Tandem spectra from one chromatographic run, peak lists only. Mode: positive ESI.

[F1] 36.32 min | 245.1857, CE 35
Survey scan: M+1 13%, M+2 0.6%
85.987 999
86.992 969
132.038 57
133.091 136
200.056 687
217.766 45
227.959 639

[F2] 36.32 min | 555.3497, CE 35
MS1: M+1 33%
227.216 42
244.098 999
343.211 201
537.259 25
538.303 17

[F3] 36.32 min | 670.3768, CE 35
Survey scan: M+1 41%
243.181 13
244.189 16
298.175 18
371.245 52
373.284 12
409.159 16
424.077 11
427.323 76
442.277 19
444.296 11
486.349 19
527.364 42
537.326 33
538.266 39
555.315 999
652.559 23
653.353 44

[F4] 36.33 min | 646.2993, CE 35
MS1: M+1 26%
383.153 50
398.252 32
399.134 32
416.202 225
419.257 33
470.211 128
480.276 130
487.284 145
497.221 161
498.217 298
515.234 999
524.291 42
541.323 195
610.618 27
611.309 61
627.432 29
628.375 263
629.424 80

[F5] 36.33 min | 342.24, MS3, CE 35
183.939 83
191.991 61
227.093 100
229.042 262
283.248 87
314.210 159
324.289 999
325.332 599

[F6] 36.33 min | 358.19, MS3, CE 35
211.234 145
229.126 121
280.446 66
312.283 61
330.222 388
340.131 999
341.420 205

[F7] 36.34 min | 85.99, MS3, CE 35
68.975 999

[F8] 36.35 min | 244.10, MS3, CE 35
115.094 10
116.071 22
128.891 17
130.035 103
147.029 999
198.050 12
226.131 90
227.151 764

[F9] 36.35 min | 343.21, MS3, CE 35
147.053 174
169.077 129
197.149 439
244.154 999
325.955 182

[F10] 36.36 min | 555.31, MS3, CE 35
185.031 73
243.122 337
253.210 98
258.104 106
298.040 266
313.270 91
356.297 86
371.303 849
399.174 105
408.398 110
409.264 236
424.213 285
427.268 999
442.302 301
520.330 107
527.315 344
537.351 717
538.377 590

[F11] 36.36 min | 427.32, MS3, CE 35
166.876 33
227.123 59
243.013 471
279.981 47
295.991 69
298.229 131
314.158 372
327.982 26
342.233 29
356.099 61
363.689 52
364.370 27
380.854 83
382.105 44
384.145 71
399.335 999
408.476 43
409.232 95

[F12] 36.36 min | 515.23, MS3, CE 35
283.118 51
301.207 47
302.099 65
326.222 68
343.263 108
355.118 137
383.086 271
398.246 79
401.078 61
416.204 207
452.254 50
469.163 82
470.227 183
479.321 114
480.329 351
487.288 254
497.268 882
498.302 999

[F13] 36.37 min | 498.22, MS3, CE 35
286.337 25
330.138 43
369.041 51
381.237 157
383.345 76
385.684 35
387.303 34
399.209 394
408.699 29
409.317 59
411.196 34
434.183 58
452.143 218
453.327 52
462.351 66
470.294 999
480.153 756
481.164 49

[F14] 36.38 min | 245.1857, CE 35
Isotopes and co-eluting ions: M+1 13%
86.011 999
132.028 102
199.009 224
216.868 34
227.069 309

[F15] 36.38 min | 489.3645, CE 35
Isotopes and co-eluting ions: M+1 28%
213.142 79
227.982 165
229.086 180
245.247 175
261.136 130
262.182 224
313.097 90
324.355 94
341.386 556
342.291 999
358.252 602
376.257 112
396.712 86
425.368 108
443.328 197
470.720 127
471.361 537
480.732 123

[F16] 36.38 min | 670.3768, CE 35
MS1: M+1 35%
244.154 12
298.073 16
356.214 10
371.259 49
373.222 14
409.299 22
424.172 17
426.718 17
427.374 54
442.321 19
486.256 19
527.228 32
537.327 38
538.387 38
555.269 999
652.450 14
653.342 46

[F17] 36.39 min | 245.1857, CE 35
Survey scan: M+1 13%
85.994 999
87.011 602
131.929 92
133.034 60
199.070 43
200.160 310
217.804 27
227.999 444

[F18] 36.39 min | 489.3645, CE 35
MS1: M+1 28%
212.056 192
286.325 299
295.221 201
325.326 344
344.275 999
356.299 291
361.209 299
375.042 290
383.939 597
404.476 385
407.398 694
416.303 900
462.269 371
466.914 368
467.759 382
472.189 953
473.279 883
480.914 361

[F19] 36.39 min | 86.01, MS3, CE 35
69.028 999

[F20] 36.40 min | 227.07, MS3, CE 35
199.164 999

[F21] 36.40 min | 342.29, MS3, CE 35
201.124 19
227.954 106
229.076 72
244.675 104
282.179 26
283.183 160
306.284 17
313.639 21
324.277 999
325.122 336

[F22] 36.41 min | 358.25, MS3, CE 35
243.355 258
244.977 197
294.134 102
313.277 554
340.348 999
341.123 102

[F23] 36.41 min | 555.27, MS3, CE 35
185.048 70
243.037 223
253.145 126
258.093 103
298.166 182
313.170 77
371.204 776
399.223 149
409.258 250
424.101 258
426.510 96
427.294 999
442.260 319
492.187 62
520.318 113
527.372 375
537.295 656
538.350 479

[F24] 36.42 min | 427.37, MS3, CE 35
184.963 31
199.047 51
227.096 70
243.108 516
245.084 43
253.123 139
280.213 53
296.132 51
298.232 369
313.219 29
314.176 384
356.337 27
363.867 26
381.366 30
382.331 73
384.259 106
399.181 999
409.287 188

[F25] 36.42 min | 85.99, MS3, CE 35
69.172 999

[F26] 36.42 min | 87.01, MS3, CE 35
69.819 999

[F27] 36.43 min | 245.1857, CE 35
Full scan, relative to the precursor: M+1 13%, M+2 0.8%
85.971 999
131.934 126
199.065 263
216.798 30
227.104 252

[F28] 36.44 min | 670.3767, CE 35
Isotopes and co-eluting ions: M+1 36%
243.104 13
244.194 14
298.186 13
371.198 50
373.329 14
409.198 19
427.241 88
442.220 16
486.321 20
527.396 36
537.241 33
538.247 34
555.258 999
652.341 15
653.365 45

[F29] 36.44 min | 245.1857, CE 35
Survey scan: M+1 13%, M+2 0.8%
85.900 999
86.988 705
131.998 112
133.014 120
190.119 14
199.125 112
200.068 396
217.818 17
228.024 453
229.056 11

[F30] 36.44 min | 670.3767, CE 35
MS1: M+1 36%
244.080 19
298.092 15
371.218 35
373.239 17
409.241 16
424.208 10
427.273 63
442.203 14
486.209 24
527.363 30
537.312 26
538.313 39
555.297 999
556.366 127
652.593 13
653.345 42
654.300 10

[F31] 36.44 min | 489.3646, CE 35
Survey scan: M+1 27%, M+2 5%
244.269 143
245.290 153
355.212 141
359.264 169
367.763 211
377.444 171
383.322 163
383.968 413
389.871 209
393.419 149
401.124 390
437.327 141
452.261 192
458.450 209
468.342 243
472.250 466
473.147 234
480.969 999

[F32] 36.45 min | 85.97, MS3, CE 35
68.896 999

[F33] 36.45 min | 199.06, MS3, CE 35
86.009 999
94.408 44
171.012 42

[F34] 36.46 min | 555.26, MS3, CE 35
184.941 80
243.057 196
253.083 71
298.174 208
313.260 85
356.269 81
371.215 764
396.280 79
399.306 77
409.110 320
424.183 210
427.196 999
442.286 192
510.326 100
520.212 126
527.303 312
537.327 527
538.250 397

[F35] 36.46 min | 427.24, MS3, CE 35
182.954 53
184.835 51
199.154 22
227.117 112
243.187 408
245.220 36
251.045 26
296.019 19
298.204 77
314.137 371
356.257 95
363.987 40
381.843 17
382.495 25
384.121 76
399.293 999
409.147 179
410.022 46

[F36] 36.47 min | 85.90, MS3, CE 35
68.895 999

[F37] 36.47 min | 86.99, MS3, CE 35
69.779 999

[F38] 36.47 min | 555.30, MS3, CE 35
185.049 95
243.117 240
253.097 109
258.145 89
298.196 300
371.255 940
380.898 94
399.356 136
409.199 437
424.165 306
426.550 122
427.245 999
442.279 358
510.314 117
520.277 184
527.380 474
537.302 709
538.243 619

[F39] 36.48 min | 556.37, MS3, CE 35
243.111 270
244.216 156
298.088 210
371.157 658
372.235 350
409.329 247
410.196 185
424.105 136
425.225 163
427.306 850
428.355 643
442.323 228
443.360 211
527.287 257
528.456 458
537.349 411
538.339 999
539.328 500

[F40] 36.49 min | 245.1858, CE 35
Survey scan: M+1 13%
85.989 999
131.982 125
199.148 284
227.103 284

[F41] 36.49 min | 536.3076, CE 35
242.189 11
243.136 32
249.183 93
260.182 891
277.061 811
294.199 12
345.209 200
390.067 999
405.109 14
421.257 12
423.296 55
470.351 19
491.441 17
517.549 28
518.285 92
519.368 46
522.509 12
527.280 36

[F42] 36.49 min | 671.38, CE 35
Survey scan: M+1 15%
227.156 10
244.038 17
298.139 18
371.220 38
373.218 16
409.202 11
427.182 70
428.255 11
442.143 14
486.226 22
527.320 29
537.255 28
538.290 37
555.304 999
556.281 231
652.572 15
653.399 47
654.440 16

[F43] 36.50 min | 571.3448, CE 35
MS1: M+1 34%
185.003 44
211.062 23
217.166 167
242.198 12
256.059 171
288.162 58
310.172 31
316.234 17
327.153 236
355.122 999
387.168 16
452.280 26
477.180 17
478.324 113
510.724 31
553.377 73
561.357 16
562.099 12

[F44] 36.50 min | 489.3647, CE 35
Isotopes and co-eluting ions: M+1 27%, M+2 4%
262.070 199
303.229 177
324.098 133
325.025 212
358.195 118
359.303 207
370.884 100
375.309 88
381.412 71
401.133 129
407.392 122
424.954 128
432.489 229
462.424 96
472.454 925
473.388 161
480.706 999
481.425 281

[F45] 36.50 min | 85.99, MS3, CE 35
68.950 999

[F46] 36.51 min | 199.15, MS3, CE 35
86.032 999
171.029 15

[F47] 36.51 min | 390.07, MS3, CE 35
249.086 11
277.039 999
344.643 15
345.298 234
362.264 22

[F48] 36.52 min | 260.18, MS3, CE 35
85.881 20
97.943 12
107.628 14
129.832 151
147.051 999
215.380 19
224.937 95
226.069 13
242.020 192
243.104 692

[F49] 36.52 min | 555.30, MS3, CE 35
243.143 216
253.255 127
258.097 89
298.050 284
313.342 97
371.278 788
399.139 175
408.577 74
409.282 303
424.187 242
427.278 999
442.226 232
444.266 67
510.279 79
520.312 85
527.360 391
537.280 742
538.350 567

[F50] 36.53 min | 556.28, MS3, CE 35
243.115 177
258.082 83
298.080 271
313.288 95
371.186 707
372.209 115
399.246 97
408.653 81
409.362 195
424.101 156
427.178 999
428.211 179
442.189 163
520.326 94
527.308 258
537.308 575
538.260 733
539.340 90

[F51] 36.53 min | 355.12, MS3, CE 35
142.992 14
184.814 10
238.585 12
242.152 66
256.120 343
284.092 41
310.162 96
312.082 15
327.182 999

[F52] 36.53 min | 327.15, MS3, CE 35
142.999 131
156.753 39
184.986 61
211.091 93
228.993 13
239.129 887
241.973 78
256.114 999
309.507 65
310.195 483

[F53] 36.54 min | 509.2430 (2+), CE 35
158.962 16
214.071 22
263.168 19
284.123 226
301.094 242
359.328 70
381.228 14
455.384 19
490.355 14
492.204 103
492.975 19
500.743 149
501.417 23
620.421 15
699.440 15
717.439 999
718.416 123
842.361 24

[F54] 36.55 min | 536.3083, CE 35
242.089 19
243.080 39
249.247 90
260.150 881
277.107 844
294.159 19
345.232 217
358.185 17
390.102 999
421.290 34
423.218 63
491.376 25
501.345 15
517.770 41
518.502 141
519.442 37
527.073 59
528.066 21

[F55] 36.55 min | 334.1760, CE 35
115.952 176
119.967 71
141.049 225
166.002 354
168.905 999
174.119 12
191.101 22
201.013 81
202.074 58
204.816 12
219.055 193
263.171 910
288.019 13
316.214 265
317.214 24
324.393 47
325.136 20

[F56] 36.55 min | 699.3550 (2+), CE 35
313.111 72
543.562 344
591.586 210
600.345 999
600.991 187
625.247 47
634.014 121
649.818 43
681.052 39
682.261 77
873.541 88
988.549 37
1068.522 39
1085.519 699
1086.622 186
1199.695 103
1200.707 34
1309.552 37

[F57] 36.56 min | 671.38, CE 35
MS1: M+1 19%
226.054 12
244.074 14
298.088 15
371.273 36
373.284 15
409.204 11
427.242 61
428.320 11
442.101 14
486.372 18
527.335 26
532.891 19
537.281 24
538.281 41
555.280 999
556.324 191
653.150 60
654.292 18

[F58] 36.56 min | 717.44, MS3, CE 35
243.112 42
263.123 60
310.188 57
323.133 109
327.148 127
340.259 53
391.311 76
419.384 84
420.321 270
437.288 119
438.261 135
455.352 999
505.351 382
552.491 54
602.466 55
620.417 61
699.435 411
700.446 171

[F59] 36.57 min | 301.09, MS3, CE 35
159.005 58
214.109 32
284.163 999

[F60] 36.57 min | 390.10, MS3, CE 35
249.024 16
277.050 999
345.268 305

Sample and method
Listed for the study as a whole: food metagenome, blank sample
MS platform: LTQ-FT (Thermo Fisher Scientific)
This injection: food: Natto; organism: food metagenome
Study: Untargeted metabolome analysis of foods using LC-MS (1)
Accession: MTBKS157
